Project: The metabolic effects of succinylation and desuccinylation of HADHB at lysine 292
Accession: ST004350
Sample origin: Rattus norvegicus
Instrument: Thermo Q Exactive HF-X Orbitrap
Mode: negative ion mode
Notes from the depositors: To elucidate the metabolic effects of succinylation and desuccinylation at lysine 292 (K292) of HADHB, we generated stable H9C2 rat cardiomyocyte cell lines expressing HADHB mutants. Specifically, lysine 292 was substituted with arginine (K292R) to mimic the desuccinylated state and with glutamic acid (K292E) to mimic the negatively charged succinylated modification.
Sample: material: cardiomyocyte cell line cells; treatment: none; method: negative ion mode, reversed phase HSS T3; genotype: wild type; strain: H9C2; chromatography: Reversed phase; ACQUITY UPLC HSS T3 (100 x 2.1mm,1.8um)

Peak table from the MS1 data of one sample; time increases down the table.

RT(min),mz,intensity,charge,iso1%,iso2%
3.32,339.0677,7.7e5,-,-,-
3.32,153.0545,7.3e5,-,-,-
3.32,630.1386,5.2e5,-,-,-
3.32,176.0918,5.2e5,-,-,-
3.33,526.7862,2.1e6,2,70,-
3.33,243.0324,7.7e5,-,-,-
3.33,154.0621,6.8e5,-,-,-
3.33,240.9769,5.5e5,-,-,-
3.33,237.0795,5.4e5,-,-,-
3.34,391.5703,1.7e6,2,39,-
3.34,193.0065,1.2e6,-,-,-
3.34,96.9624,6.4e5,-,-,-
3.34,181.0088,4.7e5,-,-,-
3.34,174.9457,4.5e5,-,-,-
3.36,573.1167,7.0e6,1,27,17
3.36,277.0172,4.6e6,1,16,-
3.36,222.0893,7.0e5,-,-,-
3.36,291.0480,5.8e5,-,-,-
3.36,268.1167,5.6e5,-,-,-
3.36,141.0910,5.5e5,-,-,-
3.36,125.0961,4.7e5,-,-,-
3.37,172.0971,6.8e6,1,10,-
3.37,213.9631,2.3e6,-,-,-
3.37,468.1441,8.7e5,-,-,-
3.37,595.0941,7.2e5,-,-,-
3.37,241.1078,5.3e5,-,-,-
3.37,184.0973,4.8e5,-,-,-
3.38,153.0183,7.2e5,-,-,-
3.38,359.1250,6.1e5,-,-,-
3.39,167.0704,7.4e5,-,-,-
3.41,380.0843,2.8e6,2,43,-
3.41,106.0397,2.0e6,-,-,-
3.42,296.0931,6.2e6,1,17,-
3.42,759.1811,5.3e6,1,48,21
3.42,240.1241,3.7e6,-,-,-
3.42,372.0869,2.1e6,-,-,-
3.42,109.0395,1.2e6,-,-,-
3.42,394.0696,1.0e6,-,-,-
3.42,781.1588,8.7e5,-,-,-
3.42,418.1647,6.7e5,-,-,-
3.42,144.9907,5.1e5,-,-,-
3.43,202.1072,5.5e6,-,-,-
3.43,501.1769,2.4e6,-,-,-
3.43,401.2193,2.3e6,1,37,-
3.43,152.0341,9.0e5,-,-,-
3.45,410.0635,1.4e6,-,-,-
3.45,182.0813,1.4e6,-,-,-
3.45,95.0240,9.2e5,-,-,-
3.46,132.8666,1.6e6,-,-,-
3.46,229.0540,1.3e6,-,-,-
3.46,138.0549,1.1e6,-,-,-
3.46,111.0803,8.0e5,-,-,-
3.47,823.1648,1.9e6,-,-,-
3.47,433.0395,1.0e6,-,-,-
3.48,411.0579,2.4e6,-,-,-
3.48,77.0305,1.2e6,-,-,-
3.48,91.0540,1.1e6,-,-,-
3.48,589.2006,9.3e5,-,-,-
3.48,87.7773,8.2e5,-,-,-
3.49,385.1285,4.4e6,1,36,-
3.49,389.0761,1.8e6,-,-,-
3.49,179.0341,1.5e6,-,-,-
3.49,354.1011,1.2e6,-,-,-
3.49,201.1128,9.1e5,-,-,-
3.51,307.0569,2.9e6,-,-,-
3.51,439.0754,2.8e6,-,-,-
3.51,431.0400,2.4e6,-,-,-
3.51,82.0162,2.2e6,-,-,-
3.51,311.1133,1.5e6,-,-,-
3.51,141.0091,1.0e6,-,-,-
3.51,749.1752,1.0e6,-,-,-
3.52,455.0871,3.2e6,-,-,-
3.52,462.1895,1.9e6,-,-,-
3.52,284.2678,1.5e6,-,-,-
3.52,269.2488,1.4e6,-,-,-
3.53,117.0335,6.8e6,-,-,-
3.53,233.0923,3.3e6,-,-,-
3.53,135.0299,2.6e6,-,-,-
3.53,127.0754,2.1e6,-,-,-
3.53,77.0278,1.6e6,-,-,-
3.54,76.7796,6.2e6,-,-,-
3.54,747.1777,4.8e6,1,52,-
3.54,199.0966,3.7e6,-,-,-
3.54,128.0528,2.8e6,-,-,-
3.54,158.0601,2.6e6,-,-,-
3.54,308.5274,2.4e6,-,-,-
3.54,289.1559,2.0e6,-,-,-
3.54,78.1344,1.9e6,-,-,-
3.54,659.2204,1.6e6,-,-,-
3.54,176.0708,1.2e6,-,-,-
3.54,87.7747,1.1e6,-,-,-
3.54,80.5771,7.0e5,-,-,-
3.56,387.0788,6.4e6,1,18,-
3.56,681.2057,2.5e6,-,-,-
3.56,493.0408,2.4e6,-,-,-
3.56,305.7050,2.0e6,-,-,-
3.56,451.0772,2.0e6,-,-,-
3.56,164.0342,1.5e6,-,-,-
3.56,285.1033,1.5e6,-,-,-
3.56,245.0479,1.4e6,-,-,-
3.56,440.5246,9.6e5,-,-,-
3.57,154.0913,4.2e6,-,-,-
3.57,179.0703,1.7e6,-,-,-
3.57,601.1477,1.1e6,-,-,-
3.57,96.9552,6.2e5,-,-,-
3.58,206.0817,3.6e6,-,-,-
3.58,302.5328,9.8e5,-,-,-
3.59,409.0588,5.8e6,-,-,-
3.59,145.0861,2.9e6,-,-,-
3.59,198.0814,1.8e6,-,-,-
3.59,184.0972,1.2e6,-,-,-
3.59,203.0016,8.7e5,-,-,-
3.59,138.0744,5.8e5,-,-,-
3.61,307.1665,3.9e6,-,-,-
3.61,112.0391,8.9e5,-,-,-
3.61,213.1128,4.6e5,-,-,-
3.62,270.1166,2.7e6,-,-,-
3.62,159.0289,1.1e6,-,-,-
3.62,195.0645,1.0e6,-,-,-
3.62,801.8348,9.7e5,-,-,-
3.63,157.0499,1.0e6,-,-,-
3.63,114.0185,7.7e5,-,-,-
3.63,253.0916,7.5e5,-,-,-
3.63,346.0546,6.1e5,-,-,-
3.63,125.0345,4.9e5,-,-,-
3.63,94.9894,4.9e5,-,-,-
3.64,236.0924,4.6e6,-,-,-
3.64,653.3816,1.6e6,-,-,-
3.64,109.0395,1.0e6,-,-,-
3.64,95.0240,8.2e5,-,-,-
3.64,107.0491,8.2e5,-,-,-
3.64,109.0285,6.2e5,-,-,-
3.66,434.1601,6.8e6,1,20,-
3.66,479.1600,3.7e6,-,-,-
3.66,172.0970,7.2e5,-,-,-
3.66,75.0077,5.3e5,-,-,-
3.66,403.5546,5.2e5,-,-,-
3.67,135.0441,6.1e6,-,-,-
3.67,120.0446,2.7e6,-,-,-
3.67,562.7586,2.2e6,2,60,-
3.67,317.1172,6.7e5,-,-,-
3.67,153.0297,6.5e5,-,-,-
3.67,456.1418,5.9e5,-,-,-
3.67,88.0110,5.8e5,-,-,-
3.67,119.0490,4.7e5,-,-,-
3.68,372.1561,3.1e6,1,23,-
3.68,652.8787,1.7e6,-,-,-
3.68,201.1128,8.4e5,-,-,-
3.68,461.1770,7.2e5,-,-,-
3.68,133.9436,6.9e5,-,-,-
3.68,144.0736,6.3e5,-,-,-
3.68,153.0545,5.9e5,-,-,-
3.68,225.0072,5.6e5,-,-,-
3.69,480.1636,9.7e5,-,-,-
3.69,166.0503,7.1e5,-,-,-
3.69,127.0136,4.7e5,-,-,-
3.71,136.0156,3.5e6,-,-,-
3.71,537.1583,1.3e6,-,-,-
3.71,241.1075,9.3e5,-,-,-
3.71,208.9824,7.1e5,-,-,-
3.71,123.0077,5.7e5,-,-,-
3.71,217.0292,5.6e5,-,-,-
3.71,143.0202,5.4e5,-,-,-
3.71,110.9841,4.6e5,-,-,-
3.71,347.1341,4.5e5,-,-,-
3.72,423.2039,1.1e6,-,-,-
3.72,445.6736,7.5e5,-,-,-
3.72,111.0439,6.2e5,-,-,-
3.72,138.0550,5.7e5,-,-,-
3.73,207.0111,3.6e6,-,-,-
3.73,217.0417,1.1e6,-,-,-
3.73,146.0239,9.7e5,-,-,-
3.73,255.1158,5.6e5,-,-,-
3.73,78.9607,5.0e5,-,-,-
3.74,857.3442,1.3e6,-,-,-
3.74,476.1691,1.0e6,-,-,-
3.74,96.9758,6.9e5,-,-,-
3.74,145.0607,6.9e5,-,-,-
3.74,129.0374,6.6e5,-,-,-
3.74,571.1922,6.4e5,-,-,-
3.74,180.0660,4.7e5,-,-,-
3.76,146.9819,1.3e6,-,-,-
3.76,360.1573,1.2e6,-,-,-
3.76,98.9548,6.4e5,-,-,-
3.76,186.0922,6.2e5,-,-,-
3.76,119.9458,5.9e5,-,-,-
3.76,892.3500,5.8e5,-,-,-
3.77,171.0270,2.3e6,-,-,-
3.77,216.9276,1.8e6,-,-,-
3.77,156.9245,1.8e6,-,-,-
3.77,197.0215,1.1e6,-,-,-
3.77,460.1155,1.1e6,-,-,-
3.77,136.0394,9.0e5,-,-,-
3.77,260.9753,7.7e5,-,-,-
3.77,96.9625,6.4e5,-,-,-
3.77,112.9981,5.3e5,-,-,-
3.77,245.0919,4.8e5,-,-,-
3.77,87.0109,4.6e5,-,-,-
3.78,202.0901,5.3e6,1,12,-
3.78,208.9301,7.2e5,-,-,-
3.78,402.0100,6.7e5,-,-,-
3.78,274.8868,6.0e5,-,-,-
3.78,170.0437,5.3e5,-,-,-
3.78,114.9325,4.8e5,-,-,-
3.78,213.1124,4.8e5,-,-,-
3.78,201.0251,4.8e5,-,-,-
3.78,162.8927,4.7e5,-,-,-
3.79,513.1559,3.9e6,1,33,-
3.79,93.0335,3.3e6,-,-,-
3.79,174.0548,1.5e6,-,-,-
3.79,284.0930,7.2e5,-,-,-
3.79,181.0089,6.3e5,-,-,-
3.79,96.9209,6.0e5,-,-,-
3.79,88.9869,4.8e5,-,-,-
3.81,204.0660,5.0e6,1,14,-
3.81,538.1447,1.2e6,-,-,-
3.81,452.1479,1.1e6,-,-,-
3.81,255.0089,7.3e5,-,-,-
3.81,140.0106,6.2e5,-,-,-
3.81,243.1232,5.6e5,-,-,-
3.81,223.0293,5.0e5,-,-,-
3.82,83.0241,3.1e6,-,-,-
3.82,177.0549,1.5e6,-,-,-
3.82,228.0691,1.1e6,-,-,-
3.82,84.0080,7.4e5,-,-,-
3.82,386.0956,6.6e5,-,-,-
3.82,94.9797,6.2e5,-,-,-
3.82,194.9876,5.3e5,-,-,-
3.82,121.0384,4.8e5,-,-,-
3.82,86.0235,4.7e5,-,-,-
3.83,350.1168,3.2e6,-,-,-
3.83,367.1723,1.1e6,-,-,-
3.83,272.1392,8.6e5,-,-,-
3.83,149.0597,6.5e5,-,-,-
3.83,201.0762,4.9e5,-,-,-
3.84,573.2720,2.6e6,1,34,-
3.84,217.0023,2.0e6,-,-,-
3.84,717.3391,8.8e5,2,106,-
3.84,688.6039,8.1e5,-,-,-
3.84,193.0860,7.9e5,-,-,-
3.84,375.1298,7.5e5,-,-,-
3.84,167.0704,7.2e5,-,-,-
3.84,243.0874,5.3e5,-,-,-
3.86,288.1270,3.1e6,-,-,-
3.86,534.0650,1.1e6,-,-,-
3.86,333.0917,9.6e5,-,-,-
3.86,498.2382,4.9e5,-,-,-
3.86,257.2385,4.7e5,-,-,-
3.88,123.0440,1.2e6,-,-,-
3.88,149.0961,5.3e5,-,-,-
3.88,158.1258,4.9e5,-,-,-
3.89,145.0861,2.5e6,-,-,-
3.89,794.8848,1.0e6,-,-,-
3.89,242.0790,6.6e5,-,-,-
3.91,408.1233,4.8e6,1,19,-
3.91,131.0705,3.3e6,-,-,-
3.91,239.0909,1.5e6,-,-,-
3.91,183.0040,1.0e6,-,-,-
3.91,185.1542,9.0e5,-,-,-
3.91,111.0075,8.1e5,-,-,-
3.91,429.0158,7.1e5,-,-,-
3.92,330.1452,1.3e6,-,-,-
3.92,681.2053,9.5e5,-,-,-
3.92,234.0958,9.2e5,-,-,-
3.92,151.0248,8.4e5,-,-,-
3.92,144.9905,7.3e5,-,-,-
3.92,265.0747,6.3e5,-,-,-
3.92,89.0426,6.1e5,-,-,-
3.93,356.0453,6.1e6,1,17,-
3.93,88.2610,5.0e6,-,-,-
3.93,451.0235,2.3e6,-,-,-
3.93,141.0910,9.3e5,-,-,-
3.93,183.0650,8.7e5,-,-,-
3.93,352.0397,6.7e5,-,-,-
3.94,353.0870,3.4e6,-,-,-
3.94,370.1068,2.4e6,-,-,-
3.94,324.0903,1.4e6,-,-,-
3.94,98.0237,1.3e6,-,-,-
3.94,272.1392,1.1e6,-,-,-
3.94,88.5152,9.2e5,-,-,-
3.94,82.2208,9.2e5,-,-,-
3.94,132.0291,8.6e5,-,-,-
3.94,116.0423,6.6e5,-,-,-
3.94,156.0657,5.9e5,-,-,-
3.94,77.0286,4.6e5,-,-,-
3.96,365.0701,6.9e6,1,17,39
3.96,233.0922,5.7e6,-,-,-
3.96,683.1482,4.8e6,1,41,-
3.96,427.0714,4.0e6,1,20,-
3.96,637.2105,2.9e6,-,-,-
3.96,432.1789,1.9e6,-,-,-
3.96,494.1637,1.2e6,-,-,-
3.96,471.1178,9.5e5,-,-,-
3.96,419.1263,8.6e5,-,-,-
3.97,530.1253,8.9e5,-,-,-
3.98,297.1346,3.4e6,-,-,-
3.98,266.0854,1.5e6,-,-,-
3.98,188.1074,1.1e6,-,-,-
3.99,357.1549,2.0e6,-,-,-
3.99,237.0761,1.8e6,-,-,-
3.99,333.1109,1.6e6,-,-,-
3.99,359.1250,1.3e6,-,-,-
3.99,434.9824,1.1e6,-,-,-
3.99,79.9567,1.1e6,-,-,-
3.99,158.0894,9.9e5,-,-,-
4.01,79.9537,1.6e6,-,-,-
4.01,432.9872,1.3e6,-,-,-
4.01,172.1417,1.0e6,-,-,-
4.01,98.9728,9.4e5,-,-,-
4.01,211.0968,9.1e5,-,-,-
4.01,391.0031,8.2e5,-,-,-
4.01,297.4432,6.6e5,-,-,-
4.02,473.0049,6.2e6,1,28,-
4.02,435.0498,3.7e6,1,25,-
4.02,313.0940,3.7e6,-,-,-
4.02,88.2645,2.9e6,-,-,-
4.02,452.1470,1.9e6,-,-,-
4.02,457.0318,1.7e6,-,-,-
4.02,162.8382,1.3e6,-,-,-
4.02,88.5117,1.2e6,-,-,-
4.02,225.1124,7.4e5,-,-,-
4.02,117.0739,7.3e5,-,-,-
4.02,213.1853,5.3e5,-,-,-
4.03,303.1385,9.4e5,-,-,-
4.03,160.0394,8.3e5,-,-,-
4.03,305.0223,7.7e5,-,-,-
4.03,94.9797,6.4e5,-,-,-
4.03,98.9548,5.5e5,-,-,-
4.04,213.1124,7.0e5,-,-,-
4.06,315.1739,2.8e6,-,-,-
4.06,185.0812,2.1e6,-,-,-
4.06,155.0009,1.6e6,-,-,-
4.06,189.1125,1.4e6,-,-,-
4.06,547.9580,1.2e6,-,-,-
4.06,298.1370,7.9e5,-,-,-
4.07,880.8722,2.6e6,2,77,-
4.07,90.0333,1.5e6,-,-,-
4.07,297.0003,1.4e6,-,-,-
4.07,655.0254,1.4e6,-,-,-
4.07,102.0550,1.0e6,-,-,-
4.07,308.9574,8.3e5,-,-,-
4.07,183.0653,4.6e5,-,-,-
4.08,382.9764,1.6e6,-,-,-
4.08,99.0440,1.2e6,-,-,-
4.08,111.0076,7.8e5,-,-,-
4.08,208.9823,7.5e5,-,-,-
4.08,201.1120,7.5e5,-,-,-
4.08,325.1411,5.4e5,-,-,-
4.09,317.0016,6.1e6,1,12,-
4.09,300.9712,3.3e6,-,-,-
4.09,314.9666,3.2e6,-,-,-
4.09,558.9860,2.7e6,-,-,-
4.09,248.9784,2.6e6,-,-,-
4.09,360.9918,1.7e6,-,-,-
4.09,249.9870,1.6e6,-,-,-
4.09,250.9951,1.3e6,-,-,-
4.09,219.0226,1.2e6,-,-,-
4.09,256.9820,1.2e6,-,-,-
4.09,149.0597,9.4e5,-,-,-
4.09,466.1321,9.0e5,-,-,-
4.09,147.0437,8.7e5,-,-,-
4.09,102.0186,7.0e5,-,-,-
4.11,266.9892,6.0e6,-,-,-
4.11,376.9655,5.4e6,1,15,-
4.11,292.9595,4.2e6,-,-,-
4.11,354.9580,2.6e6,-,-,-
4.11,492.9880,2.2e6,-,-,-
4.11,294.9556,2.1e6,-,-,-
4.11,379.1432,1.3e6,-,-,-
4.11,580.9662,1.3e6,-,-,-
4.11,299.0316,1.3e6,-,-,-
4.11,398.9476,1.1e6,-,-,-
4.11,347.0133,6.6e5,-,-,-
4.11,243.1232,5.9e5,-,-,-
4.11,242.1754,5.8e5,-,-,-
4.12,105.0181,1.1e6,-,-,-
4.12,117.9275,9.6e5,-,-,-
4.13,240.0425,4.8e6,-,-,-
4.13,239.0593,4.2e6,-,-,-
4.13,194.0454,3.1e6,-,-,-
4.14,209.0793,6.7e6,-,-,-
4.14,169.0857,6.0e6,1,13,-
4.14,125.0961,5.3e6,-,-,-
4.14,203.0139,3.7e6,-,-,-
4.14,151.0048,2.9e6,-,-,-
4.14,223.0289,1.7e6,-,-,-
4.16,298.1473,4.2e6,-,-,-
4.16,384.0485,3.9e6,-,-,-
4.16,223.0738,1.8e6,-,-,-
4.17,98.0649,6.6e6,-,-,-
4.17,186.0159,4.8e6,-,-,-
4.17,408.1260,1.5e6,-,-,-
4.18,246.0188,6.7e6,-,-,-
4.18,82.0697,3.9e6,-,-,-
4.18,125.6896,3.1e6,-,-,-
4.18,126.4311,3.0e6,-,-,-
4.18,224.0373,2.4e6,-,-,-
4.18,291.0846,1.7e6,-,-,-
4.18,187.0059,1.7e6,-,-,-
4.19,476.0945,5.8e6,1,35,-
